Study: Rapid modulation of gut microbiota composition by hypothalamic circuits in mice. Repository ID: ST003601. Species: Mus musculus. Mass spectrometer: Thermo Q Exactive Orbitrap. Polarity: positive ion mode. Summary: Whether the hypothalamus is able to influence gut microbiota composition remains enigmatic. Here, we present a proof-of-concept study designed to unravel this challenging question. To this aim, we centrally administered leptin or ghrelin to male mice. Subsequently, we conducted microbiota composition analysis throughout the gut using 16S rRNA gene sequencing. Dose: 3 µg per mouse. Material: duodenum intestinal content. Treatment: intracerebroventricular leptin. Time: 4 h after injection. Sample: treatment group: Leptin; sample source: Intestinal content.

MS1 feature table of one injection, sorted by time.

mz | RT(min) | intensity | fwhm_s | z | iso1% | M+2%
754.570 | 6.71 | 3.1e5 | 23 | 1 | 48 | -
83.039 | 6.71 | 3.0e5 | 17 | - | - | -
728.558 | 6.71 | 2.7e5 | 13 | 1 | 44 | -
796.584 | 6.71 | 1.8e5 | 17 | 1 | 50 | -
782.603 | 6.71 | 1.7e5 | 17 | 1 | 41 | -
316.223 | 6.71 | 1.5e5 | 13 | - | - | -
414.321 | 6.71 | 1.5e5 | 27 | 1 | 26 | -
738.506 | 6.71 | 9.3e4 | 13 | - | - | -
251.139 | 6.71 | 6.9e4 | 13 | - | - | -
130.159 | 6.76 | 5.5e5 | 13 | - | - | -
416.337 | 6.76 | 4.3e5 | 20 | 1 | 22 | -
758.568 | 6.76 | 1.6e5 | 26 | - | - | -
82.838 | 6.76 | 1.5e5 | 10 | - | - | -
455.322 | 6.76 | 1.4e5 | 13 | - | - | -
142.122 | 6.76 | 1.3e5 | 16 | - | - | -
86.096 | 6.76 | 5.2e4 | 26 | - | - | -
756.549 | 6.76 | 4.1e4 | 13 | - | - | -
876.560 | 6.76 | 4.0e4 | 23 | - | - | -
160.133 | 6.82 | 4.0e5 | 23 | - | - | -
730.536 | 6.82 | 3.0e5 | 13 | 1 | 42 | -
100.112 | 6.82 | 1.6e5 | 26 | - | - | -
730.571 | 6.82 | 9.3e4 | 16 | - | - | -
758.602 | 6.82 | 3.2e4 | 16 | - | - | -
142.123 | 6.87 | 1.5e6 | 13 | 1 | 7 | -
384.274 | 6.87 | 6.7e5 | 13 | 1 | 21 | -
772.583 | 6.87 | 6.1e5 | 13 | 1 | 51 | -
388.305 | 6.87 | 4.4e5 | 10 | - | - | -
386.290 | 6.87 | 4.0e5 | 10 | 1 | 25 | -
412.305 | 6.87 | 1.9e5 | 13 | - | - | -
87.055 | 6.87 | 5.0e4 | 56 | - | - | -
127.039 | 6.87 | 4.5e4 | 69 | - | - | -
100.076 | 6.93 | 1.4e6 | 30 | - | - | -
154.086 | 6.93 | 5.9e5 | 10 | - | - | -
79.029 | 6.93 | 3.4e5 | 33 | - | - | -
852.559 | 6.93 | 3.2e5 | 10 | 1 | 48 | -
316.212 | 6.93 | 2.9e5 | 16 | - | - | -
372.237 | 6.93 | 2.1e5 | 10 | - | - | -
443.323 | 6.93 | 2.0e5 | 13 | - | - | -
880.589 | 6.93 | 1.9e5 | 13 | - | - | -
101.071 | 6.93 | 1.8e5 | 65 | - | - | -
84.044 | 6.93 | 1.4e5 | 19 | - | - | -
442.310 | 6.93 | 1.3e5 | 39 | - | - | -
216.159 | 6.93 | 1.1e5 | 20 | - | - | -
83.085 | 6.93 | 4.6e4 | 43 | - | - | -
489.307 | 6.93 | 4.3e4 | 33 | - | - | -
521.513 | 6.93 | 4.0e4 | 46 | - | - | -
102.091 | 6.98 | 1.8e6 | 82 | - | - | -
344.254 | 6.98 | 1.7e6 | 19 | 1 | 20 | -
279.170 | 6.98 | 1.5e6 | 10 | - | - | -
84.057 | 6.98 | 1.5e6 | 62 | - | - | -
536.325 | 6.98 | 8.6e5 | 26 | 1 | 19 | -
533.283 | 6.98 | 6.0e5 | 19 | - | - | -
203.139 | 6.98 | 5.0e5 | 16 | 1 | 12 | -
85.084 | 6.98 | 2.4e5 | 114 | - | - | -
174.124 | 6.98 | 1.5e5 | 10 | - | - | -
516.258 | 6.98 | 1.2e5 | 16 | - | - | -
533.651 | 6.98 | 1.1e5 | 26 | - | - | -
226.658 | 6.98 | 9.2e4 | 23 | - | - | -
129.073 | 6.98 | 4.8e4 | 19 | - | - | -
145.050 | 6.98 | 4.5e4 | 49 | - | - | -
370.355 | 6.98 | 3.9e4 | 49 | - | - | -
538.279 | 6.98 | 3.3e4 | 59 | - | - | -
462.267 | 7.03 | 1.1e6 | 23 | 1 | 27 | 4
133.330 | 7.03 | 2.6e5 | 26 | - | - | -
332.244 | 7.03 | 2.4e5 | 10 | - | - | -
402.285 | 7.03 | 1.0e5 | 16 | - | - | -
532.990 | 7.03 | 9.1e4 | 23 | - | - | -
133.580 | 7.03 | 8.0e4 | 23 | - | - | -
576.330 | 7.03 | 6.8e4 | 26 | - | - | -
156.065 | 7.03 | 4.1e4 | 43 | - | - | -
263.237 | 7.03 | 3.2e4 | 43 | - | - | -
480.277 | 7.09 | 1.8e6 | 23 | 1 | 32 | -
342.238 | 7.09 | 9.4e5 | 16 | 1 | 23 | -
533.359 | 7.09 | 5.5e5 | 26 | 1 | 40 | -
187.123 | 7.09 | 3.4e5 | 10 | - | - | -
416.300 | 7.09 | 2.3e5 | 10 | - | - | -
534.345 | 7.09 | 1.7e5 | 26 | - | - | -
131.126 | 7.09 | 4.1e4 | 16 | - | - | -
531.310 | 7.14 | 9.6e5 | 13 | - | - | -
547.304 | 7.14 | 2.8e5 | 10 | - | - | -
374.254 | 7.14 | 2.5e5 | 13 | - | - | -
475.291 | 7.14 | 2.1e5 | 26 | - | - | -
514.283 | 7.14 | 1.2e5 | 13 | - | - | -
288.191 | 7.14 | 7.2e4 | 16 | - | - | -
158.096 | 7.14 | 5.2e4 | 39 | - | - | -
378.238 | 7.20 | 1.2e6 | 13 | - | - | -
549.320 | 7.20 | 1.0e6 | 13 | 1 | 30 | -
118.123 | 7.20 | 1.0e6 | 13 | - | - | -
558.234 | 7.20 | 9.5e5 | 10 | - | - | -
304.211 | 7.20 | 7.8e5 | 16 | - | - | -
79.029 | 7.20 | 5.0e5 | 13 | - | - | -
174.149 | 7.20 | 2.9e5 | 23 | - | - | -
247.165 | 7.20 | 2.8e5 | 29 | - | - | -
202.144 | 7.20 | 2.6e5 | 10 | - | - | -
130.050 | 7.20 | 2.6e5 | 111 | - | - | -
70.065 | 7.20 | 2.5e5 | 19 | - | - | -
230.138 | 7.20 | 2.3e5 | 13 | - | - | -
173.092 | 7.20 | 1.7e5 | 29 | - | - | -
342.191 | 7.20 | 1.3e5 | 13 | - | - | -
346.234 | 7.20 | 1.2e5 | 13 | - | - | -
388.254 | 7.20 | 8.9e4 | 59 | - | - | -
169.133 | 7.20 | 5.7e4 | 16 | - | - | -
167.118 | 7.20 | 5.0e4 | 39 | - | - | -
346.331 | 7.25 | 1.4e6 | 13 | - | - | -
83.058 | 7.25 | 1.3e6 | 39 | - | - | -
235.111 | 7.25 | 1.2e6 | 13 | - | - | -
60.045 | 7.25 | 1.2e6 | 42 | 1 | 4 | 10
439.291 | 7.25 | 4.8e5 | 26 | - | - | -
376.225 | 7.25 | 4.1e5 | 26 | 1 | 16 | -
102.055 | 7.25 | 3.1e5 | 98 | - | - | -
429.307 | 7.25 | 2.8e5 | 20 | - | - | -
83.055 | 7.25 | 2.4e5 | 26 | - | - | -
515.283 | 7.25 | 2.3e5 | 13 | - | - | -
410.210 | 7.25 | 2.2e5 | 13 | - | - | -
129.066 | 7.25 | 2.2e5 | 95 | - | - | -
532.293 | 7.25 | 1.8e5 | 16 | - | - | -
61.029 | 7.25 | 1.7e5 | 49 | - | - | -
540.375 | 7.25 | 1.5e5 | 23 | - | - | -
194.117 | 7.25 | 1.2e5 | 23 | - | - | -
81.042 | 7.25 | 1.2e5 | 39 | - | - | -
302.196 | 7.25 | 1.1e5 | 13 | - | - | -
528.375 | 7.25 | 9.2e4 | 16 | - | - | -
170.081 | 7.25 | 8.6e4 | 46 | - | - | -
142.086 | 7.25 | 8.5e4 | 65 | - | - | -
558.385 | 7.25 | 7.9e4 | 23 | - | - | -
179.064 | 7.25 | 6.9e4 | 29 | - | - | -
228.196 | 7.25 | 6.6e4 | 52 | - | - | -
449.275 | 7.25 | 6.3e4 | 13 | - | - | -
202.090 | 7.25 | 6.2e4 | 13 | - | - | -
153.102 | 7.25 | 6.1e4 | 55 | - | - | -
154.061 | 7.25 | 6.1e4 | 66 | - | - | -
473.276 | 7.25 | 6.0e4 | 13 | - | - | -
145.108 | 7.25 | 5.4e4 | 13 | - | - | -
256.263 | 7.25 | 5.3e4 | 89 | - | - | -
124.087 | 7.25 | 4.9e4 | 16 | - | - | -
344.316 | 7.25 | 4.8e4 | 23 | - | - | -
141.066 | 7.25 | 4.5e4 | 33 | - | - | -
194.092 | 7.25 | 4.5e4 | 32 | - | - | -
198.087 | 7.25 | 3.8e4 | 20 | - | - | -
148.043 | 7.30 | 1.2e6 | 59 | 1 | 8 | -
162.058 | 7.30 | 1.1e6 | 23 | 1 | 8 | -
90.055 | 7.30 | 8.6e5 | 72 | - | - | -
812.543 | 7.30 | 7.7e5 | 10 | 1 | 54 | 15
350.101 | 7.30 | 6.9e5 | 20 | - | - | -
151.087 | 7.30 | 5.0e5 | 13 | - | - | -
159.065 | 7.30 | 3.6e5 | 13 | - | - | -
356.352 | 7.30 | 3.1e5 | 419 | - | - | -
288.180 | 7.30 | 2.7e5 | 13 | - | - | -
85.028 | 7.30 | 2.5e5 | 13 | - | - | -
128.082 | 7.30 | 2.5e5 | 20 | - | - | -
270.133 | 7.30 | 2.1e5 | 49 | - | - | -
187.108 | 7.30 | 2.1e5 | 16 | - | - | -
334.204 | 7.30 | 1.8e5 | 13 | - | - | -
152.070 | 7.30 | 1.8e5 | 20 | - | - | -
131.162 | 7.30 | 1.5e5 | 56 | - | - | -
84.044 | 7.30 | 1.1e5 | 62 | - | - | -
372.310 | 7.30 | 1.0e5 | 62 | - | - | -
131.533 | 7.30 | 1.0e5 | 62 | - | - | -
106.052 | 7.30 | 9.0e4 | 26 | - | - | -
357.176 | 7.30 | 8.2e4 | 16 | - | - | -
62.037 | 7.30 | 8.1e4 | 33 | - | - | -
367.128 | 7.30 | 7.5e4 | 13 | - | - | -
134.081 | 7.30 | 7.4e4 | 29 | - | - | -
114.055 | 7.30 | 7.3e4 | 65 | - | - | -
222.149 | 7.30 | 6.6e4 | 26 | - | - | -
115.050 | 7.30 | 6.4e4 | 26 | - | - | -
213.123 | 7.30 | 6.0e4 | 29 | - | - | -
525.303 | 7.30 | 5.7e4 | 23 | - | - | -
166.065 | 7.30 | 5.5e4 | 23 | - | - | -
181.097 | 7.30 | 4.4e4 | 33 | - | - | -
138.043 | 7.36 | 1.6e6 | 10 | - | - | -
84.057 | 7.36 | 1.4e6 | 23 | 1 | 5 | -
514.160 | 7.36 | 9.3e5 | 16 | 1 | 24 | -
316.284 | 7.36 | 7.9e5 | 13 | - | - | -
94.053 | 7.36 | 4.8e5 | 148 | 1 | 9 | -
67.042 | 7.36 | 4.8e5 | 62 | - | - | -
499.251 | 7.36 | 3.7e5 | 13 | - | - | -
215.139 | 7.36 | 2.5e5 | 20 | - | - | -
92.003 | 7.36 | 2.1e5 | 46 | - | - | -
400.218 | 7.36 | 2.1e5 | 13 | - | - | -
369.351 | 7.36 | 1.3e5 | 59 | - | - | -
158.154 | 7.36 | 1.2e5 | 23 | - | - | -
136.076 | 7.36 | 1.1e5 | 16 | - | - | -
432.280 | 7.36 | 7.2e4 | 55 | - | - | -
170.117 | 7.36 | 6.1e4 | 29 | - | - | -
83.075 | 7.36 | 5.3e4 | 55 | - | - | -
788.543 | 7.41 | 1.7e6 | 20 | 1 | 47 | 14
258.108 | 7.41 | 1.6e6 | 13 | - | - | -
86.096 | 7.41 | 1.1e6 | 16 | - | - | -
112.051 | 7.41 | 8.4e5 | 13 | - | - | -
441.307 | 7.41 | 4.6e5 | 39 | - | - | -
514.302 | 7.41 | 3.3e5 | 16 | - | - | -
331.242 | 7.41 | 3.2e5 | 13 | - | - | -
387.260 | 7.41 | 2.7e5 | 13 | - | - | -
122.060 | 7.41 | 1.9e5 | 23 | - | - | -
316.194 | 7.41 | 1.7e5 | 10 | - | - | -
61.029 | 7.41 | 1.5e5 | 49 | - | - | -
113.034 | 7.41 | 1.3e5 | 102 | - | - | -
440.295 | 7.41 | 1.2e5 | 20 | - | - | -
760.510 | 7.41 | 1.2e5 | 10 | - | - | -
